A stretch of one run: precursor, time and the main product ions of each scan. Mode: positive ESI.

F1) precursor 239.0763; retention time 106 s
96.9970, 9
100.9912, 8
131.0295, 100
139.0370, 17
181.0166, 12
181.0970, 9
221.1521, 14
223.1176, 7

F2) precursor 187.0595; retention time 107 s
106.9770, 72
108.9617, 74
116.9853, 100
153.0947, 82
169.1626, 77
170.0214, 93
171.1038, 60

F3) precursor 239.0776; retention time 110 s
83.0501, 21
96.9926, 17
99.0005, 18
131.0292, 100
133.0142, 5
139.0387, 49
169.0864, 13
180.1054, 5
188.9212, 11
193.1233, 10
216.0075, 14
216.0249, 11

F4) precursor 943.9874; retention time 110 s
289.9220, 93
430.8907, 63
631.3241, 100
749.4188, 81
831.1852, 88

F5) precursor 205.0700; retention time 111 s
75.0420, 6
81.0301, 11
99.0051, 100
99.0443, 6
100.0070, 9
105.0198, 6
112.9854, 5
139.0737, 5
169.1592, 7
169.9819, 5
171.1300, 4
174.0425, 7
175.0200, 39
185.9269, 5
187.0967, 9
187.1391, 4
188.0205, 5
205.0679, 71

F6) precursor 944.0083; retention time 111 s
364.0915, 89
458.9019, 100
600.8732, 78
912.8535, 42
941.3806, 24

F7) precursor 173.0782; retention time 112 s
98.9769, 75
113.8905, 16
124.9945, 84
129.9495, 93
132.9795, 52
141.0917, 86
150.0086, 100
151.0260, 75

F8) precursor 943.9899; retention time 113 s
118.0831, 15
132.0884, 23
152.0714, 19
410.7060, 6
560.9553, 11
662.2659, 7
666.8828, 6
703.9316, 13
786.8689, 7
836.1320, 11
901.6424, 6
943.9887, 100

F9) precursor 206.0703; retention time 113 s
76.0448, 11
99.0050, 100
115.0775, 9
119.0375, 10
123.1088, 9
157.0463, 8
165.0269, 5
175.0256, 19
176.0277, 15
187.0541, 6

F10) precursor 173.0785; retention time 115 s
93.0665, 16
128.9858, 15
132.0628, 9
173.0788, 100

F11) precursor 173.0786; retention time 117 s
84.9636, 17
109.1053, 23
116.9831, 17
131.0348, 18
148.9810, 16
149.9600, 11
156.1126, 13
173.0769, 100

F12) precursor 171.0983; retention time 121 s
116.0532, 13
116.9387, 14
117.0008, 8
131.0343, 9
137.0958, 13
144.0639, 12
171.1013, 100

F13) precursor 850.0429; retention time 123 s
230.9186, 10
236.9637, 15
250.9058, 10
272.9419, 10
279.9981, 11
304.9164, 17
369.0089, 14
431.9514, 9
501.0099, 10
511.9535, 12
522.9988, 10
635.9653, 18
675.9792, 21
695.9708, 12
807.9024, 21
807.9899, 100
809.0274, 14
850.0331, 29

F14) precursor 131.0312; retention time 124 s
130.0674, 13
130.0853, 16
130.1239, 11
130.1530, 8
131.0318, 100
131.0808, 14
131.1057, 14

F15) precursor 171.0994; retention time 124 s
86.0972, 7
112.0381, 10
128.9757, 9
147.9647, 12
153.1301, 9
171.0959, 100

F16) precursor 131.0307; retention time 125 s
85.0298, 22
86.0904, 11
99.0032, 4
112.0793, 19
131.0340, 100

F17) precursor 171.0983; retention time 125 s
97.9794, 12
108.0904, 10
113.9608, 2
119.0723, 12
127.0413, 12
131.0231, 7
131.9694, 12
153.0871, 7
171.1021, 100

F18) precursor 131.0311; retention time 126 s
99.0025, 6
113.0542, 6
131.0314, 100

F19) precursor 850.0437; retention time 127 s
166.9519, 12
230.9045, 10
236.9529, 12
243.1247, 11
245.0026, 16
245.9293, 10
317.9446, 10
324.7830, 9
388.9750, 13
543.9496, 10
561.9963, 11
563.9660, 14
655.9862, 10
676.0129, 14
808.0000, 100
808.9873, 44
809.0413, 16
850.0484, 70

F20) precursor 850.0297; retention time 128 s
185.9385, 16
236.9581, 10
239.9941, 10
248.9166, 17
343.2489, 18
533.1542, 12
543.9266, 14
563.9465, 10
564.9336, 13
573.0175, 16
675.9431, 14
675.9794, 24
694.0477, 13
784.2928, 10
808.0025, 100
809.0131, 15
810.0317, 10
850.0401, 35

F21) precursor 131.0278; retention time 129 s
121.9575, 8
131.0265, 100

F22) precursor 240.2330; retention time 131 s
95.0817, 26
96.9910, 13
131.0314, 100
139.0438, 13
139.1069, 9
149.0269, 14
169.0079, 12
205.1188, 16
207.0508, 17

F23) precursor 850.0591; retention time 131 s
221.9430, 7
296.2408, 7
341.9185, 8
348.8650, 8
380.9651, 7
429.2412, 7
441.9757, 15
471.9404, 12
504.7860, 7
523.9510, 8
558.8512, 9
583.9471, 10
630.7927, 10
675.9617, 16
696.9723, 8
807.9913, 100
808.0667, 10
808.9812, 36

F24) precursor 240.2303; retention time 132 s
95.0848, 42
96.9912, 29
97.0981, 18
99.1225, 41
107.0800, 19
114.9974, 22
131.0291, 82
132.0305, 22
133.0219, 20
133.0885, 38
145.0415, 17
167.0457, 21
185.1168, 22
191.1797, 19
217.0803, 24
223.0987, 31
223.2016, 25
240.2275, 100

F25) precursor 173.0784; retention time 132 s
97.0602, 11
101.0581, 12
137.1400, 16
168.9911, 4
173.0770, 100

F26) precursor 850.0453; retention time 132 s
234.9717, 8
247.9375, 6
250.9204, 7
267.0098, 7
291.9440, 8
339.9505, 7
451.9467, 6
501.0075, 7
543.9609, 13
544.9504, 6
553.9992, 6
675.9758, 21
765.9515, 7
789.6174, 7
807.9911, 100
808.9879, 20
809.0284, 12
850.0482, 22

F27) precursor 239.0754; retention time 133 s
85.1067, 7
96.9983, 26
131.0308, 100
149.0397, 6
165.1027, 6
190.0445, 2
193.0401, 11
221.1081, 7
221.1960, 9
225.0169, 9

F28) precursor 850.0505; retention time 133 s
225.9207, 6
228.9157, 8
234.9498, 8
245.9364, 17
253.1063, 8
268.9273, 6
319.9233, 6
328.9651, 11
419.1698, 7
543.9603, 11
563.9563, 10
655.9826, 14
675.9925, 13
807.9065, 11
808.0059, 100
809.0070, 24
809.9944, 8
850.0468, 31

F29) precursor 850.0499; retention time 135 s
227.9411, 7
246.9210, 9
288.0086, 7
337.9430, 7
431.9278, 8
451.9673, 8
471.9572, 10
491.9839, 9
543.9667, 14
544.9592, 9
563.9698, 9
675.9962, 13
676.9547, 9
695.9828, 8
807.9971, 100
809.0016, 28
809.9960, 11
850.0421, 46

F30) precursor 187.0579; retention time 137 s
127.0742, 13
146.9607, 8
165.0074, 11
169.1225, 19
171.1033, 14
187.0606, 100

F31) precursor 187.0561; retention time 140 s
84.0793, 20
85.0641, 20
95.0833, 18
96.8734, 6
99.0823, 17
111.0802, 17
120.9594, 23
148.9747, 15
155.1098, 17
159.0837, 23
163.0104, 21
163.9924, 16
169.0809, 16
171.1003, 8
171.1410, 35
187.0595, 100

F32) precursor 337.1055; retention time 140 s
177.1286, 7
209.1899, 13
223.1050, 14
224.1208, 15
237.0247, 17
245.9969, 9
273.2459, 12
303.1391, 11
314.1450, 8
319.1574, 11
337.1090, 100

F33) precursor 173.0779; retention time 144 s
130.9671, 4
157.0998, 3
173.0788, 100

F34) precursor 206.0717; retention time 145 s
81.0280, 11
99.0058, 100
117.0133, 16
135.1113, 13
165.1127, 15
169.0051, 18
175.0226, 23
177.9788, 8
187.1095, 8
189.1236, 20
190.1079, 8

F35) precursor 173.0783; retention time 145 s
75.0445, 27
99.0038, 27
121.9720, 31
173.0764, 100

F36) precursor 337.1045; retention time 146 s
101.0596, 48
108.0479, 53
135.1183, 66
194.1340, 38
218.0702, 100
219.0451, 40
239.0937, 26
247.1070, 20
269.1022, 41
279.2272, 41
280.1530, 33
294.9192, 35
298.7754, 25
298.9867, 50
299.9259, 9
327.3841, 34

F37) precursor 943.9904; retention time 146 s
321.0270, 7
359.0692, 15
427.0678, 14
503.1563, 11
571.4269, 10
628.9963, 10
681.4404, 9
724.4657, 11
850.0294, 5
902.0464, 6
943.9807, 100

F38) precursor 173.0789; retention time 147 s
109.1077, 4
148.9722, 12
157.1234, 19
173.0815, 100

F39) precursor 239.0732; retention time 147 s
83.0884, 10
84.9621, 6
101.0938, 4
109.0973, 12
115.1059, 6
131.0325, 100
139.0431, 10
163.0714, 6
169.1326, 9
179.1068, 2
199.0134, 6
222.0379, 8

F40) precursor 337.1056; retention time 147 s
171.1018, 26
209.1458, 23
277.2204, 19
300.8944, 15
335.0350, 6
335.1124, 17
337.1034, 100

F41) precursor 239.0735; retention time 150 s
112.9943, 8
125.0889, 10
131.0322, 100
143.0630, 12
179.1770, 9
199.0055, 10
222.1838, 9

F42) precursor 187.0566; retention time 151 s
113.0615, 34
121.9557, 16
129.9949, 17
163.1124, 6
165.0092, 29
170.1154, 38
187.0586, 100

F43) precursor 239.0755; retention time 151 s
103.0761, 12
131.0297, 100
139.0417, 27
163.0714, 14
167.0680, 9
169.9685, 8
179.1037, 10
203.1856, 4
217.0765, 10
221.1033, 9
239.0779, 11

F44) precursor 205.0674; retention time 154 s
99.0064, 100
123.0739, 13
143.1044, 10
169.1169, 7
175.0195, 38
176.0181, 15
186.1252, 12
205.0652, 52

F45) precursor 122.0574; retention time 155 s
79.0578, 28
79.0943, 4
122.0595, 100

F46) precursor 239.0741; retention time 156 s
96.9985, 13
109.1005, 15
119.0585, 15
131.0327, 100
136.0675, 20
139.0398, 11
179.0741, 16
190.9620, 7
195.1221, 5

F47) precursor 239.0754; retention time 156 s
75.0426, 22
96.9928, 5
131.0309, 100
153.0923, 18
164.1074, 24
193.1899, 28
205.0313, 23
221.1852, 11

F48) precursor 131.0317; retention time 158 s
130.0662, 18
130.1597, 15
131.0345, 100

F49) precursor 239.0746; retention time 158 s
89.0542, 19
95.0775, 13
126.1377, 13
131.0278, 100
133.9607, 10
153.0025, 16
159.1152, 13
163.0729, 9
193.1417, 12
193.1928, 11
197.0190, 15
211.1962, 6
216.0558, 9
217.0786, 13
221.1769, 11

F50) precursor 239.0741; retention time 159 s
99.0452, 8
117.0891, 12
127.1504, 10
131.0322, 100
132.0323, 9
133.0854, 8
134.9924, 9
145.0891, 11
163.0769, 10
177.0155, 6
177.0758, 16
179.0590, 6
181.0768, 6
206.9704, 5
221.1869, 12

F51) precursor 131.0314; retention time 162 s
97.0087, 5
97.0250, 3
121.9643, 6
131.0324, 100

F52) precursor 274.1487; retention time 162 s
75.0401, 17
91.0388, 100
115.0077, 14
140.9595, 13
167.0666, 14
172.9854, 8
185.1217, 12
193.0325, 3
195.1817, 15
221.1953, 10
233.1188, 13
240.1490, 9
241.0178, 7
241.1573, 7
255.2287, 12
255.3112, 3
272.2687, 11
274.1505, 10

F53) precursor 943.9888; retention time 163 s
427.7158, 7
551.7677, 9
635.3129, 7
685.3836, 12
800.3974, 6
888.5354, 5
943.9987, 100

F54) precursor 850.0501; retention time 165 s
194.0032, 8
319.9321, 10
337.9468, 8
351.9286, 9
390.2948, 8
431.1198, 9
471.9826, 9
475.9709, 10
563.9535, 12
571.1042, 8
694.0042, 8
706.0293, 10
765.9458, 10
769.9727, 8
790.2112, 12
808.0015, 100
809.0411, 13
850.0508, 50

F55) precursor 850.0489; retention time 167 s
149.0190, 7
245.9389, 9
324.9334, 9
341.2449, 5
357.9478, 4
389.9652, 5
420.9461, 4
441.9856, 5
523.9531, 7
543.9725, 5
564.9662, 5
675.9731, 17
676.9750, 9
693.9759, 6
807.9922, 100
808.9802, 12
809.0366, 9
850.0396, 18

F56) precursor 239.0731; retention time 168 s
87.0454, 12
96.9962, 8
98.9968, 12
101.0609, 10
113.0589, 9
131.0331, 100
135.0924, 9
139.0452, 14
169.0060, 6
170.1216, 8
177.0723, 11
179.1855, 10
194.1459, 10
199.0305, 9
223.1151, 10
223.1738, 11
233.0713, 6
236.9591, 12

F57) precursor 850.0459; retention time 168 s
213.0562, 7
236.9581, 8
247.0067, 10
344.9455, 8
356.1867, 7
360.0357, 7
391.9906, 8
393.8741, 8
515.9606, 7
543.9559, 7
544.9769, 14
563.9633, 19
564.9523, 6
675.9730, 26
808.0040, 100
809.0035, 20
810.0272, 7
850.0456, 27

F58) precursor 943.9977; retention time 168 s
221.0746, 5
310.0010, 11
472.7848, 11
474.8660, 15
520.8237, 14
523.3689, 8
523.8214, 14
545.1453, 12
567.7483, 10
688.7614, 16
729.9997, 25
772.7306, 3
774.1251, 4
775.5882, 7
846.3727, 10
944.0018, 100

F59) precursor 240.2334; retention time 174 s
95.0517, 17
115.0068, 26
131.0279, 100
132.0368, 25
132.0582, 8
137.1303, 19
141.0829, 32
167.0211, 26
180.0947, 4
205.0695, 18
222.9814, 11
223.1670, 10

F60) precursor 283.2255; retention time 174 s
95.0495, 22
108.0849, 25
111.1178, 31
118.0945, 16
167.1411, 22
181.1600, 31
189.0444, 20
224.9886, 16
230.0368, 17
237.1196, 14
241.2117, 29
265.2513, 24
267.1696, 12
283.2277, 100

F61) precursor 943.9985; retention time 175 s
212.0894, 19
296.0224, 18
326.8731, 23
327.0302, 5
358.1295, 15
441.2855, 14
531.0057, 17
627.1912, 16
796.3048, 9
828.9894, 10
943.9984, 100

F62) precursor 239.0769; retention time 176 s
96.9947, 19
131.0275, 100
132.0343, 27
155.1455, 11
177.1096, 14
193.1240, 13
197.1227, 7
205.1958, 18
223.1164, 20

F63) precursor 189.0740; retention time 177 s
99.0047, 45
131.0316, 35
143.1021, 52
147.9725, 39
149.0165, 77
164.9884, 14
166.9885, 51
171.1053, 100

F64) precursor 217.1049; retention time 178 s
107.0821, 12
141.0087, 24
171.0947, 16
174.9971, 18
176.9980, 12
181.1229, 14
181.1628, 15
189.1104, 27
195.0359, 4
217.1063, 100

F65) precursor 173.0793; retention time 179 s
94.0377, 8
114.0914, 10
116.0054, 9
131.0346, 13
139.1087, 4
143.9956, 7
147.0905, 2
156.1073, 3
157.1295, 9
159.0193, 6
173.0791, 100

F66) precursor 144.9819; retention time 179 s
121.9671, 37
144.9825, 100

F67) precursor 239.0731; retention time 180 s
97.0677, 11
107.0889, 12
115.0089, 16
119.0680, 11
131.0324, 100
139.0452, 20
179.1438, 11
181.0890, 11
205.1033, 10
222.1577, 11
229.0591, 3

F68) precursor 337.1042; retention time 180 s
95.0484, 9
109.0982, 12
125.1039, 7
175.1516, 10
190.0848, 15
191.1749, 9
207.2090, 12
218.0403, 8
219.0508, 9
222.9761, 11
227.0964, 11
246.9773, 12
254.2252, 8
277.2133, 10
283.9830, 9
321.2036, 9
323.2159, 7
337.1055, 100

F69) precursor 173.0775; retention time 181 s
95.0856, 10
100.0724, 8
118.9949, 7
131.0338, 7
138.0067, 11
139.0747, 9
145.1026, 9
150.0023, 8
155.1036, 7
173.0792, 100

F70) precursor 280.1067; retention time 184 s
99.0079, 12
107.0723, 9
149.0241, 6
149.0862, 11
153.0536, 8
155.1407, 4
157.0523, 20
167.0326, 6
173.0442, 100
174.0462, 6
205.0893, 7
207.0595, 11
230.1161, 8
238.1481, 7
249.0579, 6
256.0511, 6
263.2359, 5
265.2190, 7

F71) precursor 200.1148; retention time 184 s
91.0404, 100
97.0681, 44
100.0737, 28
166.1110, 35
183.1031, 29
184.1439, 27
193.0353, 4

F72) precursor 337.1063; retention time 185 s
166.1033, 18
167.9809, 19
237.0428, 15
239.1774, 14
240.2313, 14
240.8040, 5
276.0811, 17
311.2090, 26
319.2343, 21
331.2266, 23
335.0912, 20
337.1097, 100

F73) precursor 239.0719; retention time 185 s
131.0342, 100
132.0353, 14
149.0302, 10
163.0768, 8
199.0346, 11
220.0042, 8
221.1136, 8
221.1946, 13
237.1382, 4

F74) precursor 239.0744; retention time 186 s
85.0611, 9
98.0707, 3
105.0531, 9
109.1005, 9
131.0316, 100
135.1152, 9
137.1295, 11
149.0383, 9
162.9146, 7

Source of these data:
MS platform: maXis
Sample: run type: blank
Study: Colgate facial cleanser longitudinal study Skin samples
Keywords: Facial cleanser, skin, temporal
Accession: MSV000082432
